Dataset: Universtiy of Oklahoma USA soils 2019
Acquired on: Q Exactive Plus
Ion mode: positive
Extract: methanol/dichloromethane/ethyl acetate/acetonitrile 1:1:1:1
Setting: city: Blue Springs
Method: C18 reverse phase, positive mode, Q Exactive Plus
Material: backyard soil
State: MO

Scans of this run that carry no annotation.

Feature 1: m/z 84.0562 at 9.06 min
56.0502 (538) / 57.0535 (585) / 72.0810 (23) / 84.0561 (1000)

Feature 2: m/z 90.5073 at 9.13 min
72.0450 (62) / 72.0814 (1000)

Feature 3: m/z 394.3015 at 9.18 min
65.9380 (22) / 70.9705 (53) / 149.0230 (53) / 150.0264 (104) / 151.0281 (143) / 152.0306 (30) / 204.0138 (27) / 394.2999 (1000)

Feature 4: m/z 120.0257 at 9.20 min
52.0189 (129) / 92.0498 (186) / 93.0451 (241) / 102.0917 (1000)

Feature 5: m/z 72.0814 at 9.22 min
53.0393 (9) / 54.0344 (9) / 55.0185 (31) / 55.0549 (280) / 56.0503 (11) / 57.0580 (104) / 72.0813 (1000)

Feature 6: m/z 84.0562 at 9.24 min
56.0502 (633) / 57.0535 (1000) / 84.0562 (704)

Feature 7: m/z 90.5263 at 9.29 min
65.0393 (80) / 71.0752 (68) / 72.0452 (66) / 72.0812 (1000)

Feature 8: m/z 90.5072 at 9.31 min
70.3223 (42) / 71.6003 (63) / 72.0813 (1000) / 78.1702 (44)

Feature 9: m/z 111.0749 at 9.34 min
70.0292 (34) / 70.0657 (224) / 78.9992 (60) / 88.0046 (1000) / 97.0098 (534) / 100.0136 (37) / 111.0749 (151)

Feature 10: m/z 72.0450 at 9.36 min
55.0186 (93) / 55.0550 (1000) / 56.0503 (39) / 57.0580 (333) / 72.0449 (624)

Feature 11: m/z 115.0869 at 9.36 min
56.0502 (335) / 59.0372 (460) / 59.0611 (66) / 69.0705 (101) / 70.0657 (93) / 72.0813 (201) / 73.0765 (1000) / 74.0607 (64)
80.0579 (62) / 82.0531 (86) / 97.0765 (90) / 98.0604 (94) / 108.0684 (43) / 115.0871 (194)

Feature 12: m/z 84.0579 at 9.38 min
56.0502 (499) / 57.0535 (1000) / 84.0562 (588)

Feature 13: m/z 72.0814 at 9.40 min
53.0393 (13) / 54.0345 (12) / 55.0185 (27) / 55.0550 (325) / 56.0502 (24) / 57.0580 (112) / 72.0813 (1000)

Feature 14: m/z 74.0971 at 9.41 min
56.0502 (268) / 57.0342 (16) / 57.0706 (28) / 74.0970 (1000)

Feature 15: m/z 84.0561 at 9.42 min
56.0502 (559) / 57.0535 (1000) / 84.0562 (554)

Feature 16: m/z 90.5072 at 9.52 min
59.0373 (78) / 72.0450 (213) / 72.0814 (1000) / 82.0969 (47)

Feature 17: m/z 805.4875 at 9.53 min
83.0495 (213) / 107.0493 (719) / 147.0803 (224) / 149.0598 (198) / 159.0801 (49) / 163.1115 (1000) / 205.1221 (54) / 219.1740 (49)
415.1745 (374) / 471.2377 (271) / 527.3011 (226) / 563.2263 (93) / 619.2865 (38)

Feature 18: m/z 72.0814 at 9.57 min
54.0345 (20) / 55.0186 (25) / 55.0549 (301) / 56.0502 (20) / 57.0580 (96) / 72.0813 (1000)

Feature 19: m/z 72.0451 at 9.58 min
54.0346 (65) / 55.0185 (86) / 55.0549 (1000) / 56.0502 (52) / 57.0580 (311) / 72.0449 (556)

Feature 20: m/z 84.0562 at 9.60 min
56.0502 (566) / 57.0535 (1000) / 84.0562 (652)

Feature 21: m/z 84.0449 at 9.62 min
56.0502 (539) / 57.0535 (1000) / 67.0296 (30) / 84.0448 (613)

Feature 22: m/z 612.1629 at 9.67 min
73.0474 (266) / 91.0578 (501) / 114.0735 (144) / 223.0637 (331) / 225.0425 (1000) / 227.0211 (183) / 266.9990 (162) / 268.9777 (120)
281.0507 (108) / 283.0297 (279) / 285.0090 (275) / 297.0817 (283) / 299.0609 (977) / 355.0694 (581)

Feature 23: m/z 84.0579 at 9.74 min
56.0502 (528) / 57.0535 (1000) / 84.0562 (523)

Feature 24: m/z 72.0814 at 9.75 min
53.0393 (13) / 54.0346 (13) / 55.0185 (31) / 55.0549 (270) / 56.0501 (21) / 57.0580 (102) / 70.0656 (9) / 72.0813 (1000)

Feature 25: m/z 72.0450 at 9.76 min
53.0393 (43) / 54.0345 (58) / 55.0185 (115) / 55.0549 (1000) / 56.0503 (73) / 57.0580 (418) / 70.0657 (41) / 72.0449 (638)

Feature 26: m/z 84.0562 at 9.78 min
56.0502 (554) / 57.0535 (1000) / 84.0563 (583)

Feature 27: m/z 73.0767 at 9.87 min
56.0502 (625) / 73.0765 (1000)

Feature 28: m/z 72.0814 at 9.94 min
53.0393 (11) / 54.0346 (14) / 55.0186 (33) / 55.0550 (277) / 56.0502 (20) / 57.0580 (97) / 70.0657 (11) / 72.0813 (1000)

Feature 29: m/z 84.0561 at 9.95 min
56.0502 (545) / 57.0475 (131) / 57.0535 (1000) / 67.0298 (30) / 67.0549 (30) / 84.0563 (608)

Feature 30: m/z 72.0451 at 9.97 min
53.0394 (49) / 54.0345 (36) / 55.0185 (110) / 55.0549 (1000) / 56.0502 (87) / 57.0580 (374) / 72.0449 (485)

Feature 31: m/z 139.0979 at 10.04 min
56.0502 (280) / 57.0454 (176) / 69.0453 (150) / 70.0657 (175) / 72.0813 (165) / 95.0603 (142) / 96.0810 (212) / 97.0763 (436)
98.0477 (212) / 98.0716 (280) / 111.0919 (181) / 121.0760 (153) / 122.0714 (472) / 139.0976 (1000)

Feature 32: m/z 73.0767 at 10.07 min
56.0502 (626) / 73.0766 (1000)

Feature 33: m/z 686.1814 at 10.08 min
73.0474 (294) / 91.0578 (620) / 114.0734 (237) / 223.0635 (375) / 225.0425 (1000) / 266.9982 (183) / 268.9774 (157) / 281.0511 (142)
283.0286 (232) / 285.0088 (398) / 299.0610 (829) / 355.0691 (697) / 371.1005 (276) / 429.0885 (208)

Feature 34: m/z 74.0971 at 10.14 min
56.0502 (637) / 57.0342 (32) / 57.0707 (20) / 74.0970 (1000)

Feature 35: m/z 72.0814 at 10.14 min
53.0393 (10) / 54.0346 (10) / 55.0185 (34) / 55.0550 (242) / 56.0502 (20) / 57.0580 (110) / 70.0657 (9) / 72.0813 (1000)

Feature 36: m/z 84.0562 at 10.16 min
56.0502 (554) / 57.0535 (1000) / 67.0296 (34) / 67.0548 (49) / 84.0562 (693)

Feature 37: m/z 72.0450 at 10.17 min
53.0393 (41) / 54.0347 (52) / 55.0186 (143) / 55.0550 (1000) / 56.0501 (78) / 57.0580 (432) / 70.0656 (48) / 72.0450 (526)

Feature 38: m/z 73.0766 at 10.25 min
56.0502 (575) / 73.0765 (1000)

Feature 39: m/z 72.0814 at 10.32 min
53.0393 (14) / 54.0346 (10) / 55.0186 (39) / 55.0550 (276) / 56.0502 (17) / 57.0580 (111) / 70.0658 (13) / 72.0813 (1000)

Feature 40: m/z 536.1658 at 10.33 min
73.0474 (183) / 91.0578 (399) / 114.0735 (112) / 149.0448 (176) / 167.0553 (323) / 225.0429 (91) / 239.0948 (95) / 266.9993 (119)
281.0504 (134) / 283.0301 (165) / 299.0612 (1000) / 344.9757 (217) / 359.0281 (82) / 415.0368 (148)

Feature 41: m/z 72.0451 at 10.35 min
53.0393 (39) / 54.0345 (42) / 55.0186 (151) / 55.0550 (1000) / 56.0502 (81) / 57.0580 (363) / 70.0657 (57) / 72.0450 (502)

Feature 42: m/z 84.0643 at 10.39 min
56.0502 (586) / 57.0535 (1000) / 67.0297 (47) / 67.0547 (42) / 84.0643 (823)

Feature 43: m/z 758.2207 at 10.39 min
73.0474 (420) / 91.0578 (810) / 114.0735 (293) / 149.0448 (229) / 167.0554 (360) / 225.0429 (312) / 239.0946 (242) / 299.0610 (1000)
344.9759 (148) / 355.0685 (166) / 359.0285 (300) / 415.0357 (200) / 429.0871 (217) / 503.1089 (169)

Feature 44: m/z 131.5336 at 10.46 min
72.0814 (40) / 86.0969 (1000) / 105.0450 (46)

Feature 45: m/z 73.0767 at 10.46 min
56.0502 (691) / 73.0766 (1000)

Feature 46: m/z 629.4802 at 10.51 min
57.0706 (417) / 170.0360 (139) / 250.0628 (592) / 282.1626 (55) / 306.1248 (510) / 362.1883 (457) / 418.2500 (804) / 468.3302 (41)
474.3128 (1000) / 530.3755 (585) / 586.4365 (839)

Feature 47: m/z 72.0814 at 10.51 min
54.0346 (11) / 55.0186 (46) / 55.0550 (266) / 56.0502 (23) / 57.0580 (115) / 70.0656 (14) / 72.0813 (1000)

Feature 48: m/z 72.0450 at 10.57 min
53.0393 (30) / 54.0345 (35) / 55.0186 (157) / 55.0550 (1000) / 56.0502 (87) / 57.0580 (425) / 70.0656 (46) / 72.0450 (398)

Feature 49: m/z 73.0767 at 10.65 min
56.0502 (625) / 73.0766 (1000)

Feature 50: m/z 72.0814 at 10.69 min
53.0393 (11) / 55.0186 (48) / 55.0550 (263) / 56.0502 (20) / 57.0580 (113) / 70.0657 (11) / 72.0813 (1000)

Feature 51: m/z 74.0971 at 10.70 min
56.0502 (393) / 57.0343 (24) / 57.0705 (15) / 74.0970 (1000)

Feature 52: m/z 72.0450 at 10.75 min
53.0393 (42) / 54.0345 (34) / 55.0186 (183) / 55.0550 (1000) / 56.0502 (69) / 57.0580 (404) / 70.0657 (45) / 72.0449 (442)

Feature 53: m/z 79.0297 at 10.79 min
52.0189 (1000) / 66.0345 (33) / 79.0297 (109)

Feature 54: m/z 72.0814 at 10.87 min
53.0393 (11) / 55.0186 (51) / 55.0550 (253) / 56.0501 (18) / 57.0580 (105) / 70.0657 (14) / 72.0813 (1000)

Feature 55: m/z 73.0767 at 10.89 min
56.0502 (716) / 73.0765 (1000)

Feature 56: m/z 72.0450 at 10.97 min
53.0393 (34) / 55.0186 (246) / 55.0550 (1000) / 56.0502 (70) / 57.0580 (441) / 70.0657 (55) / 72.0449 (418)

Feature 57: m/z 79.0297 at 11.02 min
52.0189 (1000) / 79.0296 (119)

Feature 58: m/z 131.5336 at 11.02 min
59.0610 (42) / 86.0969 (1000) / 91.0297 (52) / 105.0447 (74)

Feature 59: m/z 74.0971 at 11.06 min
56.0502 (421) / 57.0342 (29) / 57.0706 (14) / 74.0970 (1000)

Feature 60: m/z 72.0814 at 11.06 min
54.0346 (10) / 55.0186 (65) / 55.0550 (287) / 56.0502 (16) / 57.0580 (115) / 70.0658 (14) / 72.0813 (1000)
